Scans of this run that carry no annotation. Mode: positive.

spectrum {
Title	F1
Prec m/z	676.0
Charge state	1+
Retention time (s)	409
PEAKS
173.5:1.3
176.3:11.0
177.3:1.7
206.3:2.5
354.5:2.8
601.9:0.8
601.9:23.3
602.9:10.7
676.0:100.0
676.1:3.4
}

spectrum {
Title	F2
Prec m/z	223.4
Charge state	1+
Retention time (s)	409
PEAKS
85.1:17.0
95.2:35.8
109.2:14.7
109.2:27.6
114.1:23.5
121.2:40.1
123.2:98.4
137.2:30.3
163.3:45.1
165.3:100.0
181.3:52.6
205.3:29.0
223.4:21.3
223.4:31.4
}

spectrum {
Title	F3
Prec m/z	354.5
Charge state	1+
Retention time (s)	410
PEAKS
80.1:13.1
88.1:26.4
95.2:20.6
166.3:8.8
175.3:8.6
202.3:15.3
203.3:8.1
230.3:6.7
234.4:12.5
262.4:16.3
294.5:61.6
295.5:8.9
322.5:7.2
354.5:100.0
}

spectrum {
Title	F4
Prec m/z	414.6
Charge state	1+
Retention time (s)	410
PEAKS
261.4:35.8
289.4:36.2
303.4:39.9
321.4:39.7
321.5:54.5
331.4:42.3
349.5:73.0
353.5:36.1
363.5:45.0
367.5:46.8
367.5:59.4
381.5:54.4
381.5:100.0
399.6:58.8
}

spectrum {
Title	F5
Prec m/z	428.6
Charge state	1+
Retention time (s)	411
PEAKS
317.4:36.8
317.5:32.2
335.4:62.6
349.5:35.1
353.5:39.1
363.5:57.1
363.5:37.7
367.5:47.0
377.5:31.0
377.5:38.5
381.5:64.3
395.5:100.0
395.6:59.8
413.6:59.8
}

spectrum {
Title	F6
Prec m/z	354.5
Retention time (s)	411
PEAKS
80.1:12.2
88.1:25.1
95.2:19.2
140.2:6.4
166.3:9.5
175.3:8.4
202.3:15.2
203.3:7.6
230.3:6.9
234.4:12.1
262.4:18.7
294.5:62.2
322.5:7.5
354.5:100.0
}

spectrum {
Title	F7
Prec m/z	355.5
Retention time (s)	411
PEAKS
80.1:7.1
88.1:21.8
95.2:12.7
96.2:8.0
176.3:5.0
203.3:11.9
204.3:5.5
231.4:4.9
235.4:9.7
263.4:12.4
294.5:8.3
295.5:52.8
323.5:6.1
355.5:100.0
}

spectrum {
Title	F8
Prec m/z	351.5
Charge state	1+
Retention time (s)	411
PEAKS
80.1:18.0
88.1:30.2
95.2:24.4
161.3:10.5
166.3:12.7
175.3:12.5
202.3:22.5
203.3:13.3
205.3:8.6
230.3:10.4
234.4:17.4
262.4:24.4
294.5:100.0
322.5:9.4
}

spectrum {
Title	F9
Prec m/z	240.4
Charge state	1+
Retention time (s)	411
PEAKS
93.2:32.8
95.1:24.7
99.1:24.9
121.2:60.2
123.2:82.0
137.2:24.0
163.3:46.1
165.3:100.0
181.3:43.3
181.3:68.1
205.3:55.8
222.4:28.1
223.4:79.3
240.4:30.4
}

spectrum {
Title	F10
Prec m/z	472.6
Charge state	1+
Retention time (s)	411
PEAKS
359.5:42.9
359.5:42.1
377.5:61.9
387.5:45.4
405.5:65.9
405.6:61.7
409.6:48.1
419.6:54.0
423.5:66.4
423.6:43.9
437.6:100.0
437.6:98.5
455.6:48.8
455.6:54.0
}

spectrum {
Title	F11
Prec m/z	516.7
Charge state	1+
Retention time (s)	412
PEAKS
403.5:58.1
421.6:53.7
431.6:39.2
435.6:44.4
435.6:42.7
449.6:82.5
463.6:58.1
463.7:37.7
467.6:58.2
481.6:37.0
481.6:100.0
481.7:37.7
482.7:50.2
499.7:37.2
}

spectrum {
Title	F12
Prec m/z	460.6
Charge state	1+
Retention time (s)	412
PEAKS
319.4:10.7
333.4:11.2
347.5:12.8
365.5:18.5
379.5:10.1
393.5:20.1
393.5:14.0
397.5:11.3
407.5:10.5
407.6:14.4
411.5:19.6
425.6:24.1
425.6:20.2
460.7:100.0
}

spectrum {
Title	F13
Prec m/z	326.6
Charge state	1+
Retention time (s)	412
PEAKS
59.1:100.0
117.2:25.1
120.2:60.1
180.3:27.0
189.3:11.5
217.3:9.7
231.3:11.8
249.4:14.6
277.4:12.7
291.4:9.9
294.4:9.9
309.4:14.7
309.5:17.9
326.5:12.2
}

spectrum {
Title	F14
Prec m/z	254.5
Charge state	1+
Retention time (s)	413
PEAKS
59.1:7.5
69.1:100.0
101.2:84.3
107.2:7.6
118.2:64.6
135.2:9.6
177.3:10.9
184.3:11.2
186.3:46.7
195.3:8.5
198.3:11.1
254.4:7.6
254.4:8.4
254.5:73.2
}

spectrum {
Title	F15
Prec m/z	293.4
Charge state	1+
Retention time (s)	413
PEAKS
163.2:33.3
173.3:33.0
194.2:44.8
195.2:41.7
215.3:23.1
229.3:24.4
233.3:34.7
247.3:25.5
261.3:26.8
262.2:76.1
276.2:26.4
280.2:100.0
293.4:52.7
293.5:27.9
}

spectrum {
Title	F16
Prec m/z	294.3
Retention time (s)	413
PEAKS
194.2:41.9
195.2:42.2
234.3:38.4
252.3:34.1
262.2:77.0
262.4:45.1
262.4:51.7
276.5:37.7
280.2:100.0
294.3:50.4
294.4:70.8
294.5:55.5
294.5:58.7
294.5:57.9
}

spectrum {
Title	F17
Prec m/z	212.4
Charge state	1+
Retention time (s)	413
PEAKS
55.1:2.3
72.1:7.3
81.2:1.8
83.2:2.3
85.0:2.0
89.0:3.8
89.2:10.9
124.2:1.8
138.2:6.3
152.3:3.5
171.3:25.1
180.3:2.1
196.3:2.5
212.4:100.0
}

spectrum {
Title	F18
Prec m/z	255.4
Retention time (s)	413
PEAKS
69.1:12.4
101.2:11.7
107.2:13.5
124.2:12.7
135.2:21.2
149.2:10.1
163.2:23.4
177.3:20.7
181.3:14.4
195.3:20.1
205.3:12.4
223.3:10.2
255.4:10.4
255.5:100.0
}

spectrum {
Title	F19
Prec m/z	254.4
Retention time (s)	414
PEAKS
69.1:100.0
101.2:100.0
107.2:9.5
118.2:68.0
173.5:14.8
186.3:42.4
194.3:18.7
194.3:10.0
195.3:9.7
198.3:23.4
222.3:10.6
254.4:15.4
254.4:14.5
254.5:82.2
}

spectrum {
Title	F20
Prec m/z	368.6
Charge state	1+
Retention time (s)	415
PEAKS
94.2:9.0
95.2:19.0
102.2:19.5
180.3:7.4
248.4:8.2
273.4:7.3
308.5:100.0
309.5:16.9
319.4:7.1
333.5:9.3
336.5:7.8
351.5:11.9
368.5:8.4
368.6:95.2
}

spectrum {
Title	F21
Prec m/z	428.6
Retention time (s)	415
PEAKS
273.4:37.1
315.4:37.6
333.4:31.5
333.5:54.1
351.5:34.2
361.5:59.3
365.5:33.9
375.5:43.0
379.5:36.3
379.5:53.8
393.5:42.3
393.5:100.0
411.5:44.6
411.6:64.7
}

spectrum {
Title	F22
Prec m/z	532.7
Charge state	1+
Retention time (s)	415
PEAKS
89.1:10.7
117.2:100.0
133.2:10.2
161.2:10.2
437.6:5.4
447.6:5.6
465.6:7.7
465.6:6.4
479.6:5.2
479.7:5.0
497.7:6.8
497.7:5.0
532.8:8.1
532.8:25.2
}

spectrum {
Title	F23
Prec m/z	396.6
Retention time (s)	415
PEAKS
259.4:51.6
273.4:50.0
301.4:59.6
319.4:77.9
333.5:55.6
347.5:55.2
361.5:76.1
361.5:73.6
364.5:64.7
379.5:100.0
379.6:55.7
379.6:84.8
396.6:97.3
396.6:53.6
}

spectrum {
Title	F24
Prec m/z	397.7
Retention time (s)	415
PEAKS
275.4:11.3
303.4:12.2
319.4:10.3
331.4:11.3
335.5:12.9
345.5:11.8
349.5:16.2
363.5:30.4
366.5:17.8
366.5:10.5
379.6:35.9
380.5:14.0
381.5:31.5
397.7:100.0
}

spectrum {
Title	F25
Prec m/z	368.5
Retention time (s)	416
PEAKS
95.2:18.0
102.2:16.8
231.3:11.5
245.4:11.6
259.4:9.2
273.4:10.7
291.4:13.0
308.5:100.0
309.5:13.3
319.4:13.7
333.5:15.9
351.5:21.4
368.5:14.4
368.6:98.2
}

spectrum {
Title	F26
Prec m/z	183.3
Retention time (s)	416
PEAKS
67.1:9.1
81.2:9.4
83.2:7.0
95.2:21.9
99.1:7.3
105.2:11.8
109.2:18.0
114.1:9.7
123.2:100.0
142.3:13.7
151.2:16.6
165.3:8.8
169.3:7.4
183.3:23.3
}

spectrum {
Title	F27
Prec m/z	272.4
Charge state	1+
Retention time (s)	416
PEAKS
142.2:100.0
158.2:24.4
170.3:19.8
177.3:29.8
195.3:33.0
212.3:39.1
212.3:23.5
223.3:18.8
237.3:28.1
240.4:39.1
255.4:47.2
272.4:27.5
272.4:42.5
272.5:79.6
}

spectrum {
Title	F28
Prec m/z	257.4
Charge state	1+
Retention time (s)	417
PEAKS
93.2:40.6
111.2:31.3
119.2:30.3
121.2:80.0
137.2:80.8
147.2:41.9
147.2:33.3
165.2:94.8
179.2:37.3
179.3:46.4
193.2:100.0
207.3:36.3
225.3:84.0
225.3:44.1
}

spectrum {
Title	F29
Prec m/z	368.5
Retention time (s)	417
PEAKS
95.2:16.5
231.3:15.7
259.4:14.8
273.4:19.4
291.4:20.8
305.4:14.3
308.5:85.1
319.4:23.0
333.5:25.7
336.5:16.5
351.5:36.6
368.5:26.2
368.6:100.0
368.6:21.5
}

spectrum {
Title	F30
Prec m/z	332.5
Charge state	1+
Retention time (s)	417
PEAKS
111.2:17.6
149.2:17.5
167.3:24.7
169.3:42.8
219.3:17.0
237.3:25.5
255.4:25.0
269.4:16.6
283.4:18.1
297.4:25.2
315.5:18.0
332.5:25.7
332.6:100.0
332.6:25.5
}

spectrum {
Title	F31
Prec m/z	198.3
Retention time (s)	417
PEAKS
55.1:9.4
68.1:7.8
71.1:11.4
72.2:30.0
84.1:10.8
110.2:39.7
122.2:8.7
138.2:77.0
140.2:8.5
152.3:15.1
166.3:9.8
170.3:100.0
180.3:31.6
198.3:39.9
}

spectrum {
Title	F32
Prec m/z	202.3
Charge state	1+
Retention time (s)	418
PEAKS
55.1:35.6
67.1:8.5
79.1:12.2
81.2:6.9
83.2:22.8
97.2:47.1
107.2:32.1
124.2:11.2
125.2:46.3
135.2:17.9
142.3:15.3
152.3:6.8
153.2:18.0
170.3:100.0
}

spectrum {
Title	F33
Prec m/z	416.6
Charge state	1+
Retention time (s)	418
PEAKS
137.2:18.7
155.2:51.8
167.2:15.6
195.3:26.8
213.3:15.7
227.3:20.3
245.3:100.0
303.4:12.3
349.5:16.4
367.5:13.4
381.5:11.8
381.5:26.2
399.6:19.6
416.7:18.1
}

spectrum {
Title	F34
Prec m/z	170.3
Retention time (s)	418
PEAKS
55.1:100.0
57.1:20.3
67.1:19.3
79.1:39.6
81.2:15.5
83.2:57.5
97.2:59.3
107.2:51.5
124.2:31.5
125.2:51.8
135.2:20.7
142.3:22.5
152.3:16.7
170.3:45.1
}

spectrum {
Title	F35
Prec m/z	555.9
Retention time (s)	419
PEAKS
89.1:100.0
133.2:72.9
173.5:32.8
177.3:34.0
443.6:28.3
443.6:21.2
461.6:23.0
489.6:34.0
489.7:25.5
503.7:27.6
507.7:23.9
521.7:48.5
521.7:44.3
539.7:26.6
}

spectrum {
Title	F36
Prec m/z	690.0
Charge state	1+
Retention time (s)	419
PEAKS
82.3:1.6
173.5:14.4
190.3:7.3
220.4:7.2
221.4:2.5
227.3:1.6
248.4:4.2
249.3:1.6
503.7:1.6
616.0:18.4
617.0:8.6
672.9:1.9
690.0:5.7
690.0:100.0
}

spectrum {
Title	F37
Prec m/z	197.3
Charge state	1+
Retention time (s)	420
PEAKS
79.1:15.5
81.2:15.6
91.1:15.4
93.2:17.0
95.2:20.7
105.2:17.1
119.2:24.7
121.2:100.0
123.2:52.7
133.2:23.2
137.2:80.0
151.3:15.1
165.3:79.0
179.3:23.9
}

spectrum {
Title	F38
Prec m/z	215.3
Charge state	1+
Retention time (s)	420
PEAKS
79.1:64.4
91.1:20.0
95.2:32.5
99.1:68.4
105.2:30.8
109.2:29.0
119.2:45.8
123.2:67.0
133.2:86.5
137.2:100.0
151.2:42.9
151.3:88.1
165.3:98.4
179.3:61.4
}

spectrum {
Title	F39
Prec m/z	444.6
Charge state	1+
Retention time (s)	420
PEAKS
289.4:31.3
317.4:29.5
331.4:30.2
335.4:29.0
349.5:54.6
367.5:29.7
377.5:59.6
381.5:35.0
391.5:38.0
395.5:63.7
409.6:100.0
409.6:39.4
427.6:59.2
444.8:33.9
}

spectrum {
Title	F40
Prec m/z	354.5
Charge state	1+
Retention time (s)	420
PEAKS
88.1:47.6
175.3:28.6
203.3:34.0
217.3:23.8
231.3:21.3
277.4:28.9
294.5:38.4
305.4:21.5
319.5:26.5
322.4:33.5
337.5:33.9
337.5:25.4
354.5:29.6
354.5:100.0
}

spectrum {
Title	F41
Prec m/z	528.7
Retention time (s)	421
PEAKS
79.1:17.6
97.1:19.5
259.2:100.0
415.6:10.6
433.6:12.2
461.6:19.0
461.6:10.9
475.6:12.3
475.7:11.1
479.6:13.3
493.7:23.0
493.7:15.1
494.7:14.5
511.7:12.4
}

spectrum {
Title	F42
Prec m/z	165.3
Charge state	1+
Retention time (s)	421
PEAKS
55.1:22.1
67.1:14.1
79.1:22.3
91.1:28.9
93.2:23.0
95.1:22.4
95.2:15.9
105.2:23.7
119.2:27.2
121.2:100.0
123.2:38.0
137.2:40.6
165.3:65.6
165.3:31.9
}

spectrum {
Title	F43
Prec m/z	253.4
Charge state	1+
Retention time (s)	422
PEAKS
133.2:6.7
134.2:4.1
147.2:5.4
151.2:4.0
161.2:6.7
161.2:44.3
189.3:7.3
193.3:9.0
193.3:18.8
194.3:16.5
221.3:4.2
221.3:22.1
253.4:100.0
253.4:5.6
}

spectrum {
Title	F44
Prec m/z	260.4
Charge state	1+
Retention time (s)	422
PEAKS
104.2:31.4
113.2:21.8
115.2:88.3
123.2:17.1
165.3:45.4
183.3:67.3
193.3:100.0
200.3:22.9
211.3:15.5
225.3:43.2
228.3:42.0
243.4:26.4
260.4:15.1
260.5:32.5
}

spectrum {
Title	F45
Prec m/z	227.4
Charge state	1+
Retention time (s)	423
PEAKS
67.1:8.8
79.1:8.7
107.2:15.9
121.2:14.1
131.2:11.5
145.2:20.3
155.2:33.3
163.3:16.6
173.3:56.2
181.3:16.0
191.3:100.0
209.3:20.3
227.4:25.1
227.4:9.0
}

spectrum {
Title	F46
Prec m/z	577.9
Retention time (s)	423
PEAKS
87.1:16.8
89.1:100.0
109.2:11.2
117.2:67.9
118.2:22.2
133.2:57.6
173.5:54.5
177.3:33.2
199.3:12.9
221.4:19.1
546.7:11.0
577.8:15.7
577.8:24.3
577.9:28.3
}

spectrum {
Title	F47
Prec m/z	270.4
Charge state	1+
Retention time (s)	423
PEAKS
124.2:100.0
150.2:20.0
161.2:14.0
178.3:18.7
192.3:13.8
193.3:23.3
196.3:13.5
210.3:39.7
238.3:34.5
252.4:34.3
253.4:12.6
270.4:17.8
270.4:15.0
270.5:12.7
}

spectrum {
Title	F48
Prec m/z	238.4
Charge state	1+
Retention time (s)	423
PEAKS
126.2:11.4
182.3:100.0
197.3:3.2
238.3:8.1
238.4:57.4
}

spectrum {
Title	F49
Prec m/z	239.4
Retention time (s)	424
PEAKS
85.1:41.9
109.2:79.5
109.2:28.3
113.2:30.5
119.2:33.5
135.2:33.4
161.3:41.7
179.3:54.3
182.3:50.1
183.3:80.4
193.3:100.0
221.3:35.7
239.4:32.3
239.4:61.8
}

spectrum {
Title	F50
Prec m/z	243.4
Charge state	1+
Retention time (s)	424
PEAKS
95.2:42.0
107.2:29.3
109.2:30.6
115.2:64.5
119.2:29.5
123.2:77.8
137.2:25.0
151.2:46.9
165.3:94.8
169.3:30.6
183.3:100.0
193.3:94.7
225.3:26.4
243.4:28.3
}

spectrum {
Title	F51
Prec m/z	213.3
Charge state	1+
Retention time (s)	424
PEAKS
55.1:34.3
79.1:26.5
81.2:18.2
93.2:33.8
107.2:58.0
121.2:29.7
123.2:14.8
125.2:91.1
135.2:32.8
139.2:14.3
153.2:100.0
163.2:20.3
181.3:17.2
213.4:56.7
}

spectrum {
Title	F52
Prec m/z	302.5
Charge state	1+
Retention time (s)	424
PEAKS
74.1:9.4
135.2:63.0
144.3:13.4
184.4:22.8
185.4:47.4
207.3:11.1
235.3:11.7
253.4:11.1
267.4:13.5
285.4:10.1
302.5:50.2
302.5:100.0
302.5:10.9
302.6:10.3
}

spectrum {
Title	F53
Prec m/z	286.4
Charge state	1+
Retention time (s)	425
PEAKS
69.1:5.8
95.2:11.9
104.2:100.0
109.2:16.7
137.2:50.0
139.2:19.7
155.3:6.4
165.3:99.3
240.4:11.7
254.4:20.2
268.4:13.9
286.4:31.0
286.5:8.6
286.5:10.9
}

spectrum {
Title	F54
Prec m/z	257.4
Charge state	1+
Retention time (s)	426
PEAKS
99.1:100.0
109.2:20.2
125.2:15.7
135.2:52.2
137.2:38.6
153.2:25.0
161.3:14.9
165.2:15.5
165.3:31.9
167.2:34.4
179.3:71.6
197.3:23.4
207.3:20.4
239.4:37.5
}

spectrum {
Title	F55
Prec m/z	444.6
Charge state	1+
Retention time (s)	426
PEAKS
289.4:30.5
317.4:35.9
331.4:36.4
335.4:32.8
349.5:60.5
363.5:34.1
367.5:33.5
377.5:67.3
391.5:36.9
395.5:69.0
409.6:100.0
409.6:35.0
427.6:56.9
444.8:43.8
}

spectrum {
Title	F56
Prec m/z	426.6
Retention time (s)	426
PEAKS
285.4:33.7
331.4:52.3
331.5:38.7
345.5:38.5
349.5:63.1
359.5:51.7
359.5:33.5
363.5:45.5
377.5:79.1
391.5:94.6
391.6:60.7
394.5:48.6
409.6:100.0
426.6:65.8
}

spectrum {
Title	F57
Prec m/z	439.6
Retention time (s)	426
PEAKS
155.3:60.9
187.3:68.8
257.4:46.4
299.4:79.0
331.5:84.4
345.5:57.4
359.5:50.0
373.5:51.5
377.5:49.5
391.5:72.6
405.6:93.5
422.6:48.1
422.6:47.0
423.6:100.0
}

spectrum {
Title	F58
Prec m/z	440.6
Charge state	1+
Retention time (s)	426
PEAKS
173.3:68.0
187.3:72.1
299.4:78.4
327.4:35.7
331.5:85.3
345.5:54.5
373.5:53.9
387.5:35.3
391.5:67.6
392.5:85.9
405.6:96.5
423.6:100.0
424.6:35.6
440.6:46.7
}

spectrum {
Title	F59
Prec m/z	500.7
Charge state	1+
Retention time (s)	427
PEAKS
373.5:40.9
405.6:37.6
415.6:35.1
419.5:38.0
419.6:33.4
433.6:54.9
447.6:33.4
451.6:46.5
451.6:61.2
465.6:48.4
465.6:100.0
465.7:30.9
466.6:38.8
483.7:47.8
}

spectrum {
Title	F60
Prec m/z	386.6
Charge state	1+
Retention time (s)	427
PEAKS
231.3:41.5
245.4:40.9
259.4:40.1
273.4:51.2
277.4:44.2
291.4:79.0
305.4:38.4
309.4:50.6
319.4:57.5
323.5:39.1
337.5:79.3
351.5:100.0
369.5:84.6
386.6:54.6
}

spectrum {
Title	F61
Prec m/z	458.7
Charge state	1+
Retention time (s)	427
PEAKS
317.5:26.9
331.4:34.7
345.5:38.9
363.5:52.1
373.5:31.2
377.5:25.8
377.5:38.5
391.5:61.4
395.6:38.6
405.6:45.0
409.6:57.8
423.5:36.0
423.6:100.0
441.6:59.8
}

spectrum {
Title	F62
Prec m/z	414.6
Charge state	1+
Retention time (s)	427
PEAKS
259.4:37.5
319.4:76.0
333.5:38.0
337.5:51.1
347.5:78.0
347.5:36.3
351.5:46.4
365.5:84.3
379.5:100.0
379.6:56.1
382.5:35.4
397.5:87.2
414.6:41.0
414.7:38.2
}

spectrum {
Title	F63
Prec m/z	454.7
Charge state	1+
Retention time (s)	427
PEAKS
341.5:41.6
359.5:38.2
359.5:51.7
377.5:39.7
387.5:56.3
401.6:45.2
405.5:58.0
405.6:59.3
419.5:49.3
419.6:100.0
437.6:45.2
437.6:80.6
454.7:57.9
454.7:39.1
}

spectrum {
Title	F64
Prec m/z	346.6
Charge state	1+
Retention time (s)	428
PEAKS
95.2:18.6
123.2:17.7
140.2:48.8
141.2:22.9
158.3:100.0
176.3:63.6
251.3:14.8
269.4:15.8
297.4:16.7
311.4:18.2
328.6:19.5
346.5:19.9
346.6:31.8
346.6:60.3
}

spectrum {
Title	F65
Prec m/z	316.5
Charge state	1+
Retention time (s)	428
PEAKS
109.2:8.6
189.3:17.2
203.3:17.1
207.3:10.4
221.3:13.4
231.3:21.4
239.3:10.9
249.4:56.4
263.4:9.1
267.4:32.7
281.4:16.2
299.4:11.4
316.5:46.3
316.5:100.0
}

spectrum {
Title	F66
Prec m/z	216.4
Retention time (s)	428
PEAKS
69.1:15.6
93.2:13.6
107.2:12.0
121.2:33.1
123.2:30.9
135.3:26.0
153.3:12.3
156.2:16.5
163.3:29.2
181.3:100.0
184.3:17.4
198.3:31.2
216.3:10.0
216.4:34.8
}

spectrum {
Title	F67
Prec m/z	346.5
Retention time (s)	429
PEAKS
60.1:19.9
95.2:22.2
123.2:23.1
140.2:49.2
141.2:26.4
158.3:100.0
176.3:66.2
233.3:18.2
261.4:18.5
311.5:18.1
328.6:22.5
346.5:38.4
346.6:48.4
346.6:74.3
}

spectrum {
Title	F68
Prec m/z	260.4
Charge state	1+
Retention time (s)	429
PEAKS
95.2:4.5
101.2:4.7
123.2:7.3
150.2:5.5
151.2:11.3
155.3:4.6
165.3:11.9
183.3:100.0
193.3:16.1
225.3:16.0
243.4:25.4
260.4:5.0
260.4:6.1
260.5:6.6
}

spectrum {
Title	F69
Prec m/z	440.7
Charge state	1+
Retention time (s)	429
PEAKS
109.2:31.2
129.2:38.1
155.3:34.2
173.3:70.2
173.5:31.4
187.3:85.7
299.4:93.2
331.5:100.0
345.5:36.7
363.5:33.2
373.5:29.9
391.5:45.2
405.6:56.2
423.6:51.4
}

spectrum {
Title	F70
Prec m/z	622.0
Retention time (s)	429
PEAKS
87.1:22.3
89.1:100.0
117.2:32.6
133.2:70.4
134.2:8.6
173.5:44.7
177.3:31.1
199.3:8.9
221.4:22.5
569.8:10.9
572.7:8.8
605.8:13.3
621.8:9.0
621.9:13.2
}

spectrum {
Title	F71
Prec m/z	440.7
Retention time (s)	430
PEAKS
155.3:40.6
173.3:69.9
187.3:85.9
299.4:83.3
331.4:37.3
331.5:100.0
345.5:52.4
363.5:44.4
373.5:52.8
391.5:59.0
405.6:89.4
405.6:42.7
423.6:85.8
440.6:46.7
}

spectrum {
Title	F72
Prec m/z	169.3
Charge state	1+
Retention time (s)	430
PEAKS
55.1:5.1
67.1:17.1
79.1:29.7
81.2:24.6
95.1:9.4
95.2:71.4
97.2:6.4
105.2:20.5
109.2:18.1
123.2:100.0
125.2:9.5
141.2:4.8
151.2:26.9
169.3:20.1
}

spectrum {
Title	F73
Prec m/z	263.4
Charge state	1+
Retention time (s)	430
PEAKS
147.2:26.8
157.3:8.5
175.3:100.0
175.3:7.3
185.3:6.8
189.3:6.6
203.3:11.1
203.3:17.9
203.3:15.8
231.3:13.5
245.4:6.8
263.4:20.2
263.4:11.8
263.5:7.1
}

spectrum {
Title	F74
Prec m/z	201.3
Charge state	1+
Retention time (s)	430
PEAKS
67.1:4.2
79.1:9.9
81.2:15.1
95.2:32.4
105.2:23.6
123.2:100.0
133.2:6.3
141.2:3.0
151.2:81.5
183.3:5.7
}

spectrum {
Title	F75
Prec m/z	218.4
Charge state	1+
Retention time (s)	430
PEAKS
79.1:5.8
81.2:8.2
95.2:17.5
105.2:15.3
123.2:70.7
133.2:5.7
141.2:4.6
151.2:100.0
169.3:5.5
183.3:29.8
187.3:5.3
201.3:12.3
218.4:7.4
}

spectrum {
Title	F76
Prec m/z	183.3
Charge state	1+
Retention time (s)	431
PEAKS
67.1:7.1
79.1:12.0
81.2:5.7
95.2:31.5
105.2:24.7
123.2:100.0
133.2:4.1
151.2:46.0
}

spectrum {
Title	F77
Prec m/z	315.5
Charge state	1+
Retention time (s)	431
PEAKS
69.1:8.9
81.2:9.8
83.2:7.8
95.2:15.1
97.2:7.8
105.2:7.7
109.2:11.6
119.2:10.1
143.2:14.9
149.2:6.5
165.3:7.5
167.2:7.9
189.4:11.9
315.5:100.0
}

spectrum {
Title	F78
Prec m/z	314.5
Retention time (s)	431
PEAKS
95.2:16.1
119.2:11.6
149.2:16.9
167.2:14.9
177.3:14.5
205.3:11.5
219.3:14.6
223.3:12.0
237.3:18.4
265.4:21.8
279.4:20.0
297.4:23.7
314.5:100.0
314.6:11.6
}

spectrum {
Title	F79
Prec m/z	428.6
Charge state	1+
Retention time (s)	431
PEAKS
273.4:33.4
287.4:37.1
301.4:38.6
315.4:41.5
319.4:43.5
333.5:60.0
347.5:37.4
351.5:35.6
361.5:75.6
365.5:46.1
375.5:37.6
379.5:81.5
393.5:100.0
411.6:84.1
}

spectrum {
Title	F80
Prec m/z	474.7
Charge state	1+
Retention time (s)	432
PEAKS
319.4:42.7
347.5:46.7
361.5:52.9
365.5:53.1
379.5:71.3
393.5:45.9
407.5:82.7
407.6:39.7
421.6:50.0
425.6:64.2
439.6:100.0
439.6:51.3
457.6:43.1
474.8:64.3
}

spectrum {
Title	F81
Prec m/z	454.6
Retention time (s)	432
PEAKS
341.5:39.7
359.5:45.0
359.5:61.9
387.5:63.2
401.6:45.9
405.5:60.4
405.6:66.3
419.5:70.2
419.6:100.0
422.6:40.2
437.6:66.8
437.6:90.5
454.6:56.2
454.7:53.6
}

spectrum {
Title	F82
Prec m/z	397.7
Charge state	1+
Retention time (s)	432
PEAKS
279.5:50.0
280.5:8.2
297.5:24.5
298.6:5.2
303.4:4.8
321.5:4.5
331.4:4.0
335.5:4.8
345.5:3.8
349.5:5.2
363.5:10.2
379.6:14.8
381.5:10.8
397.7:100.0
}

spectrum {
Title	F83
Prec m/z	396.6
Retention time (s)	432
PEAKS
273.4:18.8
279.5:100.0
297.5:56.3
301.4:18.1
319.4:22.8
347.5:25.8
347.5:19.3
361.5:27.4
361.5:28.7
364.5:19.1
379.5:27.1
379.6:27.9
379.6:25.3
396.6:30.9
}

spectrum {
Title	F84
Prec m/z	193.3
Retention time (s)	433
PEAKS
91.1:8.6
95.1:5.1
105.2:12.5
108.1:6.6
119.2:11.7
133.2:6.2
133.2:10.8
147.2:14.5
147.3:7.6
152.3:12.9
165.3:9.6
193.3:10.2
193.3:12.0
193.4:100.0
}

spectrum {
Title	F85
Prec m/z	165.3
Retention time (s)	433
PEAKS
57.1:42.3
79.1:22.4
81.1:54.2
81.2:44.1
91.1:65.6
93.2:42.2
95.1:24.8
105.2:42.2
119.2:72.0
137.2:25.6
147.2:95.5
147.3:32.4
165.3:100.0
165.3:41.9
}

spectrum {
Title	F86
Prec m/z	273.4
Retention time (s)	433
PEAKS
111.2:92.6
121.2:36.8
135.2:82.2
163.2:90.0
173.5:62.6
181.3:33.1
191.3:36.9
195.3:65.7
209.3:22.9
213.3:26.8
223.3:100.0
255.4:20.7
273.4:22.4
273.4:25.0
}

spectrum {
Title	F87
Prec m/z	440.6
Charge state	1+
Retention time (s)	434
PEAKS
103.1:100.0
113.1:55.5
131.2:15.3
163.2:39.1
243.3:22.0
261.3:6.7
293.4:11.7
345.5:5.9
363.5:4.3
373.5:4.7
377.5:4.0
391.5:7.0
405.6:8.6
423.6:7.7
}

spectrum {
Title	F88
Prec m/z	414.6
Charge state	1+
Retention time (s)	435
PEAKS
273.4:43.4
287.4:40.7
301.4:44.7
305.4:45.2
319.4:81.9
337.5:61.5
347.5:63.0
351.5:57.9
365.5:89.9
379.5:100.0
379.6:54.6
397.5:97.1
414.6:41.9
414.7:73.4
}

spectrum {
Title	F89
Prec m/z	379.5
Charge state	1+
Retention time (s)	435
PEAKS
217.3:7.7
241.3:8.6
259.4:13.0
273.4:11.3
291.4:46.7
292.4:9.2
305.4:8.4
319.4:7.6
345.5:7.6
348.5:9.2
351.5:19.2
363.5:8.2
379.5:100.0
379.6:7.2
}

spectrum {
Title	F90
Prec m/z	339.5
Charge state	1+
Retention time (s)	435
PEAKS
173.3:56.2
191.3:47.6
201.3:60.9
219.3:65.7
233.3:53.6
247.3:69.3
248.3:42.3
261.4:78.6
279.4:62.3
280.4:54.2
307.4:54.9
308.4:59.6
339.5:56.3
339.6:100.0
}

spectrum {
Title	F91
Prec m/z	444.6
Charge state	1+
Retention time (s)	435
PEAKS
271.4:30.7
289.4:36.5
317.4:36.1
331.4:40.4
335.4:34.5
349.5:70.2
367.5:35.6
377.5:65.2
381.5:34.3
391.5:31.8
395.5:87.2
409.6:100.0
409.6:42.3
427.6:54.9
}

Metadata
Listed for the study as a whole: Synechococcus, environmental samples
Acquired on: Orbitrap ID-X
Method: Orbitrap ID-X, positive mode, MS2
Extract: PPL solid-phase extraction
Project: DOM Interlab-LCMS 2021 - lab13
